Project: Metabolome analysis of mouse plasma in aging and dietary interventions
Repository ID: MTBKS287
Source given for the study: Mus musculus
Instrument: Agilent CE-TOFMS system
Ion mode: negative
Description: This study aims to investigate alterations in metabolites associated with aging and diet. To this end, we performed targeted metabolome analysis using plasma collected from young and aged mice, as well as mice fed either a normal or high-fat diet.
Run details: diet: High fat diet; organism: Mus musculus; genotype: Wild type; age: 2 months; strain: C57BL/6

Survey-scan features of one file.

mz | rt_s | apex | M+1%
92.564 | 626 | 1.8e3 | -
121.830 | 626 | 1.4e3 | -
144.996 | 627 | 2.4e3 | -
61.468 | 627 | 1.9e3 | -
118.407 | 627 | 1.9e3 | -
77.022 | 627 | 1.5e3 | -
120.281 | 628 | 5.2e3 | -
118.236 | 628 | 2.0e3 | -
61.600 | 628 | 1.6e3 | -
61.281 | 628 | 2.2e3 | -
61.358 | 628 | 1.9e3 | -
61.413 | 629 | 2.0e3 | -
92.133 | 630 | 1.1e4 | -
123.990 | 630 | 1.7e3 | -
120.600 | 630 | 3.4e3 | -
92.291 | 630 | 3.3e3 | -
92.671 | 630 | 1.4e3 | -
89.024 | 631 | 1.4e3 | -
60.279 | 632 | 5.7e3 | -
58.874 | 632 | 4.0e3 | -
60.700 | 632 | 3.2e3 | -
61.090 | 632 | 3.1e3 | -
60.872 | 632 | 2.7e3 | -
62.031 | 632 | 2.1e3 | -
137.047 | 632 | 2.3e3 | -
58.507 | 633 | 2.2e3 | -
121.625 | 633 | 1.5e3 | -
60.890 | 634 | 2.6e3 | -
118.375 | 634 | 2.1e3 | -
155.004 | 634 | 1.7e3 | -
121.650 | 634 | 1.5e3 | -
58.705 | 634 | 4.1e3 | -
60.654 | 634 | 3.5e3 | -
120.173 | 635 | 7.2e3 | -
121.297 | 636 | 2.0e3 | -
61.728 | 636 | 1.5e3 | -
121.195 | 636 | 2.4e3 | -
59.945 | 637 | 7.5e3 | -
60.963 | 637 | 2.7e3 | -
120.997 | 637 | 2.4e3 | -
118.869 | 637 | 1.7e3 | -
120.644 | 638 | 3.2e3 | -
61.167 | 638 | 2.5e3 | -
73.029 | 638 | 2.1e3 | -
77.023 | 638 | 1.5e3 | -
118.388 | 638 | 1.8e3 | -
60.518 | 639 | 4.1e3 | -
120.677 | 639 | 3.1e3 | -
60.546 | 640 | 3.8e3 | -
180.087 | 640 | 1.5e3 | -
118.933 | 640 | 1.8e3 | -
92.162 | 641 | 5.8e3 | -
61.714 | 641 | 1.5e3 | -
92.604 | 642 | 1.5e3 | -
194.989 | 642 | 2.7e3 | -
66.002 | 642 | 1.4e3 | -
120.907 | 643 | 2.5e3 | -
123.989 | 644 | 2.0e3 | -
58.633 | 644 | 3.6e3 | -
683.010 | 644 | 1.4e3 | -
119.796 | 645 | 8.9e3 | -
96.974 | 645 | 2.2e3 | -
121.554 | 645 | 1.8e3 | -
121.522 | 645 | 1.6e3 | -
666.025 | 645 | 1.5e3 | -
58.604 | 646 | 3.7e3 | -
62.028 | 646 | 2.2e3 | -
60.166 | 646 | 6.9e3 | -
121.400 | 646 | 1.8e3 | -
59.950 | 647 | 7.5e3 | -
61.591 | 647 | 1.7e3 | -
60.129 | 648 | 8.6e3 | -
58.660 | 648 | 3.9e3 | -
120.651 | 648 | 3.2e3 | -
120.766 | 648 | 2.8e3 | -
121.169 | 648 | 2.5e3 | -
61.957 | 648 | 1.4e3 | -
144.996 | 649 | 2.4e3 | -
61.276 | 649 | 2.1e3 | -
118.958 | 649 | 1.5e3 | -
94.991 | 650 | 2.4e3 | -
58.878 | 650 | 4.3e3 | -
106.025 | 651 | 1.8e3 | -
60.491 | 652 | 4.0e3 | -
120.856 | 653 | 2.6e3 | -
118.388 | 653 | 1.9e3 | -
61.185 | 654 | 2.4e3 | -
61.490 | 654 | 1.7e3 | -
60.184 | 655 | 6.7e3 | -
60.166 | 655 | 6.6e3 | -
58.629 | 655 | 3.8e3 | -
60.763 | 655 | 3.0e3 | -
118.792 | 655 | 1.5e3 | -
62.030 | 656 | 2.5e3 | -
121.554 | 656 | 1.7e3 | -
119.885 | 657 | 7.4e3 | -
60.319 | 657 | 5.2e3 | -
152.063 | 657 | 1.9e3 | -
58.758 | 658 | 4.3e3 | -
194.988 | 658 | 2.8e3 | -
61.417 | 658 | 1.9e3 | -
120.632 | 658 | 3.3e3 | -
61.372 | 658 | 2.0e3 | -
61.573 | 658 | 1.7e3 | -
118.324 | 659 | 1.8e3 | -
152.059 | 660 | 1.7e3 | -
60.572 | 660 | 3.8e3 | -
118.818 | 660 | 1.6e3 | -
119.841 | 661 | 8.2e3 | -
58.696 | 661 | 4.1e3 | -
60.722 | 661 | 3.3e3 | -
60.383 | 662 | 4.8e3 | -
92.313 | 662 | 3.3e3 | -
120.536 | 662 | 3.7e3 | -
65.998 | 662 | 1.4e3 | -
92.162 | 663 | 9.6e3 | -
60.564 | 663 | 3.6e3 | -
92.520 | 663 | 1.9e3 | -
123.993 | 663 | 1.8e3 | -
60.337 | 664 | 5.1e3 | -
120.683 | 664 | 3.1e3 | -
121.740 | 664 | 1.6e3 | -
72.994 | 664 | 1.4e3 | -
120.173 | 665 | 7.2e3 | -
119.988 | 665 | 6.3e3 | -
58.574 | 665 | 3.2e3 | -
62.066 | 666 | 1.4e3 | -
120.498 | 666 | 3.8e3 | -
134.044 | 668 | 2.9e3 | -
118.616 | 668 | 1.7e3 | -
61.710 | 668 | 1.5e3 | -
61.801 | 668 | 1.5e3 | -
60.365 | 669 | 4.9e3 | -
60.636 | 669 | 3.4e3 | -
120.779 | 669 | 2.8e3 | -
61.235 | 669 | 2.2e3 | -
106.025 | 669 | 1.8e3 | -
61.090 | 670 | 3.0e3 | -
121.637 | 670 | 1.5e3 | -
62.075 | 670 | 1.4e3 | -
61.454 | 671 | 1.8e3 | -
58.722 | 672 | 4.5e3 | -
118.597 | 672 | 1.7e3 | -
120.453 | 672 | 4.1e3 | -
118.971 | 672 | 1.7e3 | -
92.218 | 673 | 4.3e3 | -
120.882 | 673 | 2.6e3 | -
92.694 | 673 | 1.4e3 | -
59.914 | 674 | 7.9e3 | -
119.872 | 674 | 7.6e3 | -
118.010 | 674 | 1.7e3 | -
59.842 | 675 | 9.0e3 | -
120.721 | 675 | 2.9e3 | -
92.381 | 675 | 2.6e3 | -
60.954 | 675 | 2.4e3 | -
124.035 | 675 | 2.2e3 | -
77.023 | 675 | 1.9e3 | -
120.626 | 676 | 3.4e3 | -
121.522 | 676 | 1.7e3 | -
92.604 | 676 | 1.7e3 | -
58.731 | 676 | 4.1e3 | -
94.018 | 676 | 4.0e3 | -
92.133 | 677 | 1.0e4 | -
92.162 | 677 | 5.5e3 | -
129.966 | 677 | 2.1e3 | -
156.994 | 678 | 1.1e4 | -
142.975 | 678 | 2.6e3 | -
61.359 | 678 | 1.9e3 | -
58.971 | 678 | 4.6e3 | -
121.342 | 678 | 1.9e3 | -
120.280 | 679 | 5.3e3 | -
60.184 | 680 | 6.9e3 | -
92.190 | 680 | 4.7e3 | -
131.036 | 680 | 2.6e3 | -
60.121 | 681 | 9.0e3 | -
118.768 | 681 | 1.7e3 | -
72.997 | 681 | 1.4e3 | -
120.511 | 682 | 3.8e3 | -
123.990 | 682 | 1.6e3 | -
123.993 | 682 | 1.7e3 | -
121.676 | 682 | 1.6e3 | -
58.963 | 683 | 4.6e3 | -
60.831 | 683 | 2.9e3 | -
120.587 | 684 | 3.6e3 | -
94.992 | 684 | 2.1e3 | -
118.895 | 684 | 1.6e3 | -
121.739 | 684 | 1.5e3 | -
60.392 | 684 | 4.8e3 | -
61.235 | 684 | 2.3e3 | -
92.486 | 685 | 2.1e3 | -
58.767 | 686 | 4.2e3 | -
61.181 | 686 | 2.3e3 | -
77.022 | 686 | 1.8e3 | -
121.432 | 686 | 1.8e3 | -
152.064 | 686 | 1.7e3 | -
118.016 | 686 | 1.8e3 | -
92.133 | 687 | 1.0e4 | -
92.162 | 687 | 5.7e3 | -
92.191 | 687 | 4.6e3 | -
61.090 | 687 | 3.3e3 | -
61.545 | 688 | 1.7e3 | -
62.025 | 688 | 2.5e3 | -
118.641 | 688 | 1.7e3 | -
682.022 | 688 | 1.5e3 | -
61.600 | 689 | 1.6e3 | -
61.491 | 690 | 1.7e3 | -
61.746 | 690 | 1.4e3 | -
58.705 | 691 | 4.4e3 | -
94.994 | 692 | 1.9e3 | -
120.958 | 693 | 2.3e3 | -
118.438 | 693 | 1.9e3 | -
60.464 | 694 | 4.3e3 | -
152.064 | 694 | 1.9e3 | -
120.274 | 694 | 5.4e3 | -
58.887 | 694 | 4.2e3 | -
194.984 | 694 | 2.8e3 | -
61.190 | 695 | 2.2e3 | -
121.304 | 695 | 2.2e3 | -
61.390 | 695 | 1.9e3 | -
117.971 | 695 | 1.5e3 | -
60.166 | 696 | 7.1e3 | -
60.356 | 696 | 5.0e3 | -
58.691 | 696 | 4.0e3 | -
92.336 | 696 | 3.1e3 | -
60.387 | 696 | 4.7e3 | -
118.933 | 696 | 1.7e3 | -
61.573 | 696 | 1.6e3 | -
60.917 | 697 | 2.6e3 | -
121.316 | 697 | 2.0e3 | -
121.534 | 697 | 1.8e3 | -
120.307 | 698 | 4.8e3 | -
60.700 | 698 | 3.2e3 | -
58.937 | 698 | 4.8e3 | -
92.314 | 698 | 3.2e3 | -
60.645 | 699 | 3.4e3 | -
106.021 | 699 | 1.8e3 | -
58.620 | 700 | 3.8e3 | -
58.519 | 700 | 2.9e3 | -
118.413 | 700 | 1.8e3 | -
60.121 | 700 | 8.9e3 | -
62.028 | 700 | 2.3e3 | -
152.059 | 700 | 1.7e3 | -
60.546 | 701 | 3.8e3 | -
92.269 | 701 | 3.7e3 | -
92.291 | 701 | 3.5e3 | -
122.036 | 701 | 2.5e3 | -
118.894 | 701 | 1.5e3 | -
194.989 | 702 | 2.7e3 | -
58.602 | 702 | 3.6e3 | -
118.558 | 702 | 1.7e3 | -
118.927 | 702 | 1.7e3 | -
121.535 | 704 | 1.7e3 | -
120.243 | 704 | 5.2e3 | -
61.116 | 704 | 3.2e3 | -
123.993 | 704 | 1.9e3 | -
61.655 | 705 | 1.7e3 | -
58.972 | 706 | 4.6e3 | -
60.908 | 706 | 2.6e3 | -
106.025 | 706 | 1.6e3 | -
120.817 | 707 | 2.7e3 | -
118.477 | 707 | 1.8e3 | -
121.675 | 708 | 1.5e3 | -
120.434 | 710 | 4.1e3 | -
194.984 | 710 | 2.5e3 | -
118.927 | 710 | 1.7e3 | -
62.066 | 710 | 1.5e3 | -
61.090 | 710 | 4.3e3 | -
92.290 | 710 | 3.7e3 | -
58.607 | 710 | 3.5e3 | -
118.072 | 710 | 1.8e3 | -
60.252 | 711 | 5.6e3 | -
61.190 | 711 | 2.9e3 | -
61.245 | 711 | 2.5e3 | -
122.037 | 711 | 2.5e3 | -
61.582 | 711 | 1.8e3 | -
92.626 | 712 | 1.5e3 | -
92.666 | 712 | 1.5e3 | -
120.651 | 712 | 3.0e3 | -
60.836 | 712 | 2.8e3 | -
124.036 | 712 | 2.3e3 | -
118.425 | 712 | 1.8e3 | -
121.560 | 712 | 1.6e3 | -
61.272 | 713 | 2.7e3 | -
118.280 | 713 | 1.9e3 | -
61.691 | 713 | 1.6e3 | -
682.018 | 714 | 3.7e3 | -
61.856 | 714 | 1.5e3 | -
59.846 | 714 | 9.0e3 | -
60.917 | 714 | 2.5e3 | -
121.317 | 714 | 1.8e3 | -
118.464 | 714 | 1.8e3 | -
118.768 | 714 | 1.7e3 | -
152.063 | 714 | 1.4e3 | -
121.471 | 715 | 1.7e3 | -
58.597 | 716 | 3.3e3 | -
60.754 | 716 | 3.0e3 | -
207.010 | 716 | 1.4e3 | -
91.039 | 716 | 2.3e3 | -
61.500 | 716 | 2.0e3 | -
77.023 | 716 | 1.9e3 | -
60.148 | 718 | 7.1e3 | -
92.190 | 718 | 4.8e3 | -
58.909 | 718 | 4.0e3 | -
60.963 | 718 | 2.5e3 | -
58.615 | 720 | 3.6e3 | -
152.059 | 720 | 1.5e3 | -
58.696 | 720 | 4.1e3 | -
123.989 | 720 | 1.7e3 | -
60.121 | 721 | 8.6e3 | -
137.047 | 721 | 2.0e3 | -
118.533 | 721 | 1.8e3 | -
58.829 | 722 | 4.1e3 | -
60.184 | 722 | 6.6e3 | -
118.869 | 722 | 1.6e3 | -
60.573 | 723 | 3.7e3 | -
61.090 | 723 | 3.3e3 | -
120.741 | 723 | 2.8e3 | -
118.394 | 723 | 1.9e3 | -
92.147 | 724 | 1.0e4 | -
119.975 | 724 | 6.4e3 | -
152.059 | 725 | 1.6e3 | -
118.090 | 726 | 1.9e3 | -
118.426 | 726 | 1.8e3 | -
59.950 | 726 | 7.3e3 | -
92.218 | 727 | 4.3e3 | -
119.796 | 728 | 8.7e3 | -
209.030 | 728 | 4.4e3 | -
61.554 | 728 | 1.7e3 | -
72.995 | 728 | 1.5e3 | -
118.970 | 728 | 1.6e3 | -
92.396 | 729 | 2.6e3 | -
117.959 | 729 | 1.6e3 | -
60.468 | 730 | 4.1e3 | -
144.996 | 730 | 2.2e3 | -
61.335 | 730 | 2.2e3 | -
94.991 | 731 | 2.1e3 | -
94.015 | 732 | 4.6e3 | -
118.185 | 732 | 2.0e3 | -
121.381 | 732 | 1.9e3 | -
61.500 | 732 | 1.8e3 | -
120.651 | 732 | 3.2e3 | -
61.573 | 732 | 1.9e3 | -
120.274 | 733 | 5.5e3 | -
61.112 | 733 | 2.8e3 | -
60.881 | 733 | 2.7e3 | -
60.121 | 734 | 8.7e3 | -
122.037 | 734 | 2.7e3 | -
118.078 | 734 | 1.9e3 | -
60.736 | 734 | 3.0e3 | -
121.689 | 734 | 1.5e3 | -
254.981 | 735 | 6.2e3 | -
60.324 | 735 | 5.2e3 | -
60.459 | 735 | 4.2e3 | -
92.268 | 735 | 3.6e3 | -
121.637 | 735 | 1.6e3 | -
144.996 | 736 | 2.0e3 | -
60.754 | 737 | 3.1e3 | -
118.780 | 737 | 1.6e3 | -
61.732 | 737 | 1.5e3 | -
68.998 | 738 | 4.2e3 | -
73.030 | 738 | 1.5e3 | -
59.778 | 738 | 1.1e4 | -
121.612 | 739 | 1.7e3 | -
124.040 | 740 | 2.0e3 | -
121.579 | 740 | 1.7e3 | -
118.641 | 740 | 1.6e3 | -
124.036 | 741 | 2.1e3 | -
120.766 | 742 | 2.8e3 | -
150.044 | 742 | 1.4e3 | -
92.133 | 742 | 1.0e4 | -
92.162 | 742 | 5.5e3 | -
92.481 | 742 | 2.0e3 | -
92.549 | 742 | 1.9e3 | -
152.062 | 742 | 1.8e3 | -
144.991 | 743 | 2.2e3 | -
60.455 | 744 | 4.2e3 | -
60.573 | 744 | 3.6e3 | -
118.857 | 745 | 1.6e3 | -
60.117 | 745 | 8.5e3 | -
60.184 | 746 | 6.7e3 | -
60.686 | 746 | 3.2e3 | -
121.239 | 746 | 2.2e3 | -
91.034 | 746 | 1.5e3 | -
61.090 | 747 | 3.1e3 | -
119.873 | 747 | 7.6e3 | -
121.278 | 747 | 2.1e3 | -
117.928 | 748 | 1.4e3 | -
92.448 | 749 | 2.2e3 | -
61.555 | 749 | 1.7e3 | -
194.984 | 750 | 2.6e3 | -
59.891 | 751 | 8.3e3 | -
121.381 | 751 | 1.8e3 | -
58.972 | 752 | 4.5e3 | -
61.600 | 752 | 1.6e3 | -
59.932 | 753 | 7.5e3 | -
92.133 | 754 | 1.1e4 | -
61.450 | 755 | 1.8e3 | -
92.520 | 755 | 1.9e3 | -
58.660 | 756 | 3.9e3 | -
118.419 | 756 | 2.0e3 | -
